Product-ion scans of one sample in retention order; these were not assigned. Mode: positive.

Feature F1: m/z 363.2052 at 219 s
- s over 30%: 97.083,146.099,148.008,159.110,202.094,203.140,221.052,235.009,252.887,258.971,275.888,361.189,361.215,363.205

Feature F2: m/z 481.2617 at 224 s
- s over 30%: 481.259
- m 10 to 30%: 129.100,136.081,245.138,307.224,318.848,382.354,479.279
- w up to 10%: 151.091,158.090,187.098,201.122,298.946,352.193

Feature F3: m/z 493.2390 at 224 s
- s over 30%: 192.100,363.196,409.136,417.008,420.204,421.977,422.497,458.924
- m 10 to 30%: 298.179,305.152,360.704,371.880,419.846,426.849

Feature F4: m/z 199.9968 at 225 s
- s over 30%: 91.973,101.951,105.068,114.943,122.947,130.068,134.941,138.962,140.964,155.880,155.989,167.113,176.970
- m 10 to 30%: 128.064

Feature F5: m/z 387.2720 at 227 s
- s over 30%: 101.019,159.084,160.910,169.031,178.116,179.092,205.132,206.132,239.087,261.929,268.108,316.857,331.202,350.984

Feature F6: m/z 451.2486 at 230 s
- s over 30%: 95.060,159.105,232.146,235.112,249.147,316.950,351.876,451.254
- m 10 to 30%: 186.098,237.073,339.230,418.213,448.243,449.242

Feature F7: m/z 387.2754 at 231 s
- s over 30%: 205.131
- m 10 to 30%: 129.105,175.116,186.158,204.006,214.922,229.117,254.147,264.924,307.881,310.913,323.210,341.842,366.149

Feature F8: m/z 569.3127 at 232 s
- s over 30%: 569.314
- m 10 to 30%: 185.057,234.146,244.113,255.170,261.167,302.180,335.170,357.860,419.814,430.769,450.918,478.674,538.702

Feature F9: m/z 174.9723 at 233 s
- s over 30%: 106.098,116.928,122.950,133.980,138.959,139.967,141.040,145.920,148.946,156.960,157.962,158.967,166.967,174.972

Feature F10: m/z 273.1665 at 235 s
- s over 30%: 147.045,185.117,196.126,224.943
- m 10 to 30%: 155.920,171.100,182.927,184.113,195.102,198.940,199.098,216.946,217.107,238.075

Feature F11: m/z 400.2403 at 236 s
- s over 30%: 120.079,143.124,144.118,163.149,170.049,180.151,206.135,262.800,294.848,348.847,350.231,353.434,392.732,393.010

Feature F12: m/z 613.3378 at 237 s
- s over 30%: 613.339
- w up to 10%: 179.084,187.109,217.110,263.103,298.176,399.463,431.144,432.360,449.676,467.027,506.276,558.490,566.226

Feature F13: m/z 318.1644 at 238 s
- s over 30%: 178.123,205.128
- m 10 to 30%: 73.913,122.099,131.075,135.116,146.185,151.076,186.848,205.156,234.865,235.176,261.192,316.198

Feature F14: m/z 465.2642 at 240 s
- s over 30%: 120.078,131.082,142.052,155.083,159.099,175.098,189.124,225.168,227.166,300.911,321.395,372.138,395.666,412.287

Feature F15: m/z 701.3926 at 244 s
- s over 30%: 701.393
- m 10 to 30%: 120.079,243.135,248.155,274.119,362.153,424.123,442.245,467.806,480.046,503.093,542.687,581.047,698.357

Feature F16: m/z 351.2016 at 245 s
- s over 30%: 128.116,133.093,142.054,144.077,183.110,204.071,205.133,253.124,261.241,267.083,274.884,276.894,294.903,340.665

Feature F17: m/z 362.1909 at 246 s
- s over 30%: 156.137,183.152,205.129,272.884,362.191
- m 10 to 30%: 110.067,128.992,230.934,251.998,255.877,294.159,302.886,336.366,341.227

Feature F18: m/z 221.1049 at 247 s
- s over 30%: 96.996,116.934,129.028,135.082,135.103,139.040,147.030,153.060,153.970,158.053,189.079,194.081,212.099,213.100

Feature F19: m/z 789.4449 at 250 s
- s over 30%: 297.143,356.934,472.286,561.194,639.059,734.437,783.338,789.452
- m 10 to 30%: 115.073,374.125,398.256,424.730,677.710,706.682

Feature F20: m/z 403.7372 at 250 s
- s over 30%: 115.059,122.104,129.105,133.084,144.079,161.092,200.172,205.130,260.974,282.948,343.422,345.211,358.889,402.170

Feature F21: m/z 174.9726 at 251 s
- s over 30%: 110.977,116.945,117.074,118.927,118.966,134.939,136.939,137.856,138.952,142.983,156.962,157.959,158.959,174.975

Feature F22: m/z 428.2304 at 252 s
- s over 30%: 428.229
- w up to 10%: 124.082,133.089,144.078,177.107,198.954,266.166,280.102,340.198,373.840,376.732,419.230,425.219,426.226

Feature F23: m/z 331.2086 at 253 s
- s over 30%: 331.209
- m 10 to 30%: 119.049,122.974,146.055,165.858,190.105,220.886,230.910,232.898,238.921,242.881,290.900,299.900,329.224

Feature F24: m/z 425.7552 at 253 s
- s over 30%: 166.094,179.089,186.848,188.112,197.061,304.103,309.198,310.155,345.376,373.190,373.940,384.205,402.824,423.246

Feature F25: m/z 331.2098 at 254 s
- s over 30%: 331.212
- m 10 to 30%: 115.007,131.973,140.144,141.026,147.152,225.041,240.067,244.892,251.076,259.221,273.898,279.929,329.188

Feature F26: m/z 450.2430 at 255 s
- s over 30%: 450.245
- m 10 to 30%: 133.086,340.360,374.341,407.155,436.505,447.228
- w up to 10%: 144.077,290.070,321.891,330.884,331.945,340.287,435.483

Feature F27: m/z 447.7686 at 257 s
- s over 30%: 133.087,146.094,173.084,217.100,227.142,277.162,283.172,310.211,363.056,368.434,386.887,403.221,404.084,433.193

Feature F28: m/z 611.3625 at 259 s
- s over 30%: 159.088,185.125,211.140,222.178,405.282,450.860,454.829,472.805,483.179,484.133,567.403,570.774,609.353,611.367

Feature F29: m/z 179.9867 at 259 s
- s over 30%: 95.971,96.944,106.062,109.065,116.932,124.944,134.943,138.914,138.966,140.951,152.959
- m 10 to 30%: 167.894

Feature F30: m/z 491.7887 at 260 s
- s over 30%: 133.086,144.075,147.067,188.099,210.115,244.127,311.046,370.018,374.145,381.192,400.695,410.366,434.259,466.839

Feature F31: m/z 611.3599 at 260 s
- s over 30%: 148.849,153.127,173.121,192.040,205.096,212.148,320.190,379.884,428.859,431.741,436.767,494.834,591.322,611.366

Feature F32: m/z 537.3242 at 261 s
- s over 30%: 170.065,197.126,197.948,199.179,265.106,291.155,330.138,403.824,405.846,418.200,425.970,463.833,514.677,537.328

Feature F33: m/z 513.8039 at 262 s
- s over 30%: 134.087,175.106,187.150,221.141,232.128,232.911,241.194,284.188,338.974,371.881,392.182,401.835,443.892,456.804

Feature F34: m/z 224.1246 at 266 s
- s over 30%: 116.930,120.954,128.951,135.089,137.961,138.967,144.965,150.092,157.969,164.112,166.963,174.976,184.911,195.088

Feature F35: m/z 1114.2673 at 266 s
- s over 30%: 677.296,837.568,840.843,907.169,950.863,973.514,976.603,1005.033,1023.103,1023.364,1029.658,1044.798,1069.069,1110.746

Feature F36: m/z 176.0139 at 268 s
- s over 30%: 116.931,120.080,122.954,124.973,134.941,140.944,152.015,156.963,158.967,160.110
- m 10 to 30%: 120.937,130.957,138.952,164.056

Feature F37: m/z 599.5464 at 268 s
- s over 30%: 130.066,140.059,177.097,183.145,274.149,278.220,326.180,352.922,380.190,435.163,491.880,579.700,596.346,599.543

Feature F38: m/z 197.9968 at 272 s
- s over 30%: 90.063,134.946,138.954,139.952,140.959,151.976,154.989,156.962,158.959,165.034,170.972,174.974,174.991,176.982

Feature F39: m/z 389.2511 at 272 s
- s over 30%: 389.251
- m 10 to 30%: 149.021
- w up to 10%: 129.107,181.975,183.150,207.128,211.021,231.092,284.876,326.370,331.202,341.878,378.217,387.239

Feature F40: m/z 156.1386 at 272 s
- s over 30%: 88.954,97.038,97.958,115.969,116.931,116.973,124.973,134.976,140.052,142.983
- m 10 to 30%: 100.955,120.940

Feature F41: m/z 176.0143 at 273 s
- s over 30%: 75.872,96.043,119.893,120.956,124.971,138.951,139.960,140.967,144.965,156.960,157.018,158.959,168.961,169.015

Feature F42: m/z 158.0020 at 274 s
- s over 30%: 88.956,103.092,106.965,115.969,116.930,116.947,128.060,132.962,133.072,133.981,142.066,145.966,149.053
- m 10 to 30%: 120.998

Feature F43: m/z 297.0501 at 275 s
- s over 30%: 140.139,151.074,167.845,169.124,185.111,192.139,196.919,206.044,214.920,226.914,227.121,232.934,281.864,297.049

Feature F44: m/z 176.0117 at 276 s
- s over 30%: 50.034,119.057,120.961,127.008,134.939,134.971,138.953,139.946,147.971,156.963,158.969,173.060
- m 10 to 30%: 161.183,174.125

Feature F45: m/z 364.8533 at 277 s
- s over 30%: 117.087,140.143,185.119,185.225,244.161,250.121,285.962,290.904,292.914,305.152,308.789,321.882,324.919,364.854

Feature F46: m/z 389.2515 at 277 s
- s over 30%: 123.084,205.142,233.878,242.137,258.917,277.102,281.901,284.859,284.920,293.861,300.846,333.128,387.233,389.252

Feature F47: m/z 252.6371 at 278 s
- s over 30%: 101.955,117.083,119.049,141.055,150.969,164.033,177.047,184.911,192.114,198.938,199.926,213.126,217.936,234.953

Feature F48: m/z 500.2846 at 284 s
- s over 30%: 104.054,116.071,173.113,270.067,359.851,381.849,382.145,410.769,422.174,463.245,470.730,500.287
- m 10 to 30%: 388.839,429.712

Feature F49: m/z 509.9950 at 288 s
- s over 30%: 132.144,143.117,173.126,197.101,235.134,293.136,298.204,309.203,385.362,414.915,436.930,457.073,477.065,508.293

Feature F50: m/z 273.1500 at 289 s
- s over 30%: 109.102,134.948,149.138,173.019,185.919,204.106,208.908,221.923,223.108,223.161,230.922,234.951,235.128,243.922

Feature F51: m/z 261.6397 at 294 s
- s over 30%: 124.031,139.041,173.026,188.047,191.091,197.025,200.927,201.992,211.143,226.923,228.927,245.939,252.972,260.112

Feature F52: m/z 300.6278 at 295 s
- s over 30%: 127.033,135.056,153.087,171.084,202.910,206.115,212.110,219.112,230.124,234.008,237.103,244.129,244.245,257.203

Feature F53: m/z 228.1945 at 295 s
- s over 30%: 101.951,122.947,138.970,140.002,146.103,161.071,172.932,174.982,177.906,183.954,184.962,186.970,188.968,200.941

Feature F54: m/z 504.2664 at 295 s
- s over 30%: 151.160,185.076,227.115,266.163,268.891,321.169,324.829,333.826,338.816,418.794,468.232,471.757,494.788,504.261

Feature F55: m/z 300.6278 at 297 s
- s over 30%: 129.080,135.117,174.075,175.111,185.122,189.067,205.127,215.893,225.095,234.103,237.076,241.113,244.136,273.148

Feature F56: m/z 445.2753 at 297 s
- s over 30%: 112.047,175.143,177.116,187.060,199.134,249.030,269.100,279.048,336.903,366.866,402.393,428.257,442.907,443.351

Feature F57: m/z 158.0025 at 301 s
- s over 30%: 99.934,115.005,119.083,120.952,124.972,129.078,135.040,142.978
- m 10 to 30%: 152.956

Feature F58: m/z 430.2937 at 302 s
- s over 30%: 120.080,199.120,209.132,211.140,213.166,226.120,241.079,254.198,274.082,294.090,326.212,329.979,342.320,355.833

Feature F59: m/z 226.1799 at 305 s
- s over 30%: 101.947,115.035,120.950,121.083,126.968,130.007,138.964,156.982,166.965,169.844,174.978,184.972,193.017,210.992

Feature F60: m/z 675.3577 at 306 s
- s over 30%: 109.102,135.131,147.123,161.127,163.060,242.196,257.192,259.205,263.164,305.221,351.251,418.094,481.312,506.263

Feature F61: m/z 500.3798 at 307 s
- s over 30%: 99.054,120.078,135.075,185.021,196.143,210.098,289.135,357.657,376.992,398.196,408.015,431.319,460.555,486.303

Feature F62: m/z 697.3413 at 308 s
- s over 30%: 695.325,697.337
- m 10 to 30%: 109.059,173.061,189.985,195.100,269.078,275.125,282.169,298.170,458.018,473.169,585.374,590.229

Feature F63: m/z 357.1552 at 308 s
- s over 30%: 156.035,157.090,182.032,183.043,198.119,219.057,253.134,258.956,264.057,275.040,276.131,293.050,332.955,357.160

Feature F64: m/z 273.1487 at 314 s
- s over 30%: 107.083,127.071,135.075,147.118,183.110,183.177,186.919,187.001,193.161,198.932,203.026,235.125,244.136,261.054

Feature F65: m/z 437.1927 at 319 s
- s over 30%: 110.979,122.071,124.082,224.122,239.133,268.128,282.061,327.021,332.874,343.890,353.026,368.136,374.349,437.190

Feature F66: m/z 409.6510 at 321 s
- s over 30%: 141.047,142.056,380.141,387.653,409.651
- m 10 to 30%: 149.133,201.082,345.190,363.208,364.205,386.957,387.144,398.967,399.376

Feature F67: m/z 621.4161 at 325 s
- s over 30%: 621.424
- m 10 to 30%: 93.992,140.070,189.238,213.172,274.082,317.002,343.152,370.139,393.273,405.300,425.829,595.125,605.130

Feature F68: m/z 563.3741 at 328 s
- s over 30%: 250.178,561.367,563.379
- m 10 to 30%: 104.107,131.085,220.003,257.149,279.041,353.169,353.962,357.154,377.269,391.055,536.141

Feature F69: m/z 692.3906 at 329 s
- s over 30%: 135.112,163.061,175.114,183.121,189.132,201.176,260.210,286.996,294.141,357.155,404.004,437.187,527.805,614.815

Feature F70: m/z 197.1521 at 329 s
- s over 30%: 49.038,90.953,109.062,115.045,116.979,120.954,122.068,123.022,133.941,140.960,156.962,158.968,174.974,177.007

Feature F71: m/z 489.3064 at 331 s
- s over 30%: 181.125,259.067,282.135,295.101,385.193,489.302
- m 10 to 30%: 233.166,317.155,324.223,341.146,363.101,369.899,370.875,428.891

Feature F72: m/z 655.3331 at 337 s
- s over 30%: 145.049,149.096,230.203,238.232,256.157,331.224,333.254,562.199
- m 10 to 30%: 169.104,173.133,241.194,301.136,377.146,452.221

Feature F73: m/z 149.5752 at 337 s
- s over 30%: 87.023,96.030,105.032,110.061,114.040,116.969,121.068,124.005,124.031,132.009,132.978,133.076,139.981,145.109

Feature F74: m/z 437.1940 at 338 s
- s over 30%: 138.108,147.986,239.025,275.106,275.247,287.047,339.094,369.206,437.192
- m 10 to 30%: 95.085,240.190,263.135,279.074,289.991

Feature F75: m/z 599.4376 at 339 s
- s over 30%: 115.076,175.133,233.129,263.122,275.045,298.197,305.217,315.166,344.154,379.243,412.327,415.116,526.744,582.403

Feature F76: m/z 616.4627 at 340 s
- s over 30%: 117.070,118.095,184.072,276.125,287.964,339.273,349.177,357.151,357.653,358.164,431.315,457.152,508.217,512.313

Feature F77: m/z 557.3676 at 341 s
- s over 30%: 557.364
- m 10 to 30%: 115.075,146.096,239.185,291.209,304.252,357.159,365.673,450.436,553.894,554.305,554.355,554.857,555.356

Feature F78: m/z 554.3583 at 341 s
- s over 30%: 472.819,554.358
- m 10 to 30%: 87.096,237.057,287.205,331.129,345.224,359.121,390.158,406.178,446.903,520.863,551.045,551.245

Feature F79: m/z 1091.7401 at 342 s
- s over 30%: 216.082,240.097,351.162,553.267,698.367,700.377,873.771,912.527,967.546,1091.727
- m 10 to 30%: 225.103,534.280,676.346,695.321

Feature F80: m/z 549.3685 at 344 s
- s over 30%: 137.057,173.096,201.124,258.919,277.208,325.239,362.255,377.263,397.747,435.199,457.407,460.849,485.256,549.362

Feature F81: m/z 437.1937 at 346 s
- s over 30%: 171.034,210.184,293.060,337.133,437.192
- m 10 to 30%: 102.094,197.083,227.052,238.945,246.924,303.128,335.060,387.846,393.235

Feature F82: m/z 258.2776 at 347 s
- s over 30%: 105.072,110.977,119.087,133.087,136.922,146.093,154.051,157.959,160.120,161.096,163.976,198.926,201.079,245.132

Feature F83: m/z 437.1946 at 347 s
- s over 30%: 131.084,167.994,192.072,205.079,205.161,231.079,240.128,259.166,263.204,287.890,342.876,417.228,435.264,437.188

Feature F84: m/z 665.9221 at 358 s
- s over 30%: 179.095,275.126,297.133,343.029,392.680,397.991,437.195,438.201,520.202,528.241,597.729,599.214,611.432,665.920

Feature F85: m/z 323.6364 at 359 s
- s over 30%: 104.107,148.054,161.132,174.946,175.112,192.070,225.111,233.109,236.081,243.102,271.112,281.130,289.121,309.137

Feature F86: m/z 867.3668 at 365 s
- s over 30%: 267.151,291.216,358.165,358.666,373.167,382.090,391.233,437.189,437.254,453.164,533.808,577.091,618.290,801.136

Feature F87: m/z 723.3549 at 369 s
- s over 30%: 723.361
- m 10 to 30%: 133.095,147.079,163.065,185.146,229.156,293.230,311.240,313.282,358.149,390.111,533.269,535.297,641.925

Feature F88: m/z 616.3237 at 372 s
- s over 30%: 173.023,179.139,191.145,357.281,359.291,431.315,433.328,444.311,446.320,529.284,530.303,531.309
- m 10 to 30%: 251.133,533.292

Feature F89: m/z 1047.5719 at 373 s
- s over 30%: 533.266,535.286,536.287
- m 10 to 30%: 482.042,532.769,534.280,536.704,537.301,538.293
- w up to 10%: 488.271,527.275,677.332,706.164,826.407

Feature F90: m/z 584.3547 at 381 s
- s over 30%: 525.282
- m 10 to 30%: 425.267,481.257,526.284
- w up to 10%: 194.999,228.278,292.165,327.673,351.208,359.168,371.194,482.255,505.209,528.307

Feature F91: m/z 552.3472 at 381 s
- s over 30%: 168.078
- m 10 to 30%: 140.067,150.069,155.011,169.080,219.086,242.114,295.119,534.333,550.337,552.349
- w up to 10%: 129.053,173.100,351.171

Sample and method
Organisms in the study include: Acropora, Porites
Acquired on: maXis
Preparation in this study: Tissue discs extracted in 70% methanol/30% water; Bruker maXis qTOF, water-acetonitrile gradient with 0.1% formic acid, 0.5 ml/min, positive mode data-dependent MS/MS.
This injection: material: coral or algae tissue disc; method: maXis qTOF positive mode; extract: 70% methanol; transect sample: B; setting: Millennium island
Study: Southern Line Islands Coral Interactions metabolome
